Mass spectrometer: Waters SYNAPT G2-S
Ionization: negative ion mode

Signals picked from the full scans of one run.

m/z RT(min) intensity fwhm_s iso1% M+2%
588.898 19.37 9.7e2 17 - -
468.896 19.37 8.1e2 14 - -
374.906 19.37 6.9e2 151 - -
240.928 19.37 6.7e2 67 - -
442.894 19.37 6.6e2 61 - -
536.884 19.37 6.4e2 23 - -
264.935 19.37 5.2e2 20 - -
235.926 19.37 5.1e2 289 - -
604.871 19.37 5.0e2 26 - -
367.906 19.37 3.8e2 122 - -
672.860 19.37 3.7e2 14 - -
458.869 19.37 3.6e2 26 - -
360.974 19.37 3.6e2 38 - -
646.857 19.37 3.4e2 64 - -
656.884 19.37 3.3e2 20 - -
265.951 19.37 3.2e2 110 - -
594.844 19.37 3.1e2 32 - -
310.930 19.42 1.1e3 20 - -
378.918 19.42 8.6e2 20 - -
157.012 19.42 8.5e2 29 - -
226.965 19.42 8.4e2 17 - -
332.921 19.42 5.8e2 17 - -
292.986 19.42 5.4e2 26 - -
400.909 19.42 4.8e2 23 - -
446.905 19.42 3.2e2 20 - -
514.892 19.42 3.2e2 14 - -
526.856 19.42 3.0e2 17 - -
242.944 19.47 2.1e3 23 - -
160.976 19.47 4.6e2 12 - -
186.931 19.47 4.6e2 23 - -
254.916 19.47 4.1e2 15 - -
322.904 19.47 3.4e2 15 - -
387.114 19.47 3.0e2 37 - -
114.988 19.52 8.9e2 21 - -
1063.649 19.52 8.7e2 29 58 -
130.984 19.52 5.3e2 24 - -
791.495 19.52 3.2e2 32 - -
274.087 19.57 1.5e3 369 - -
173.030 19.57 5.8e2 21 - -
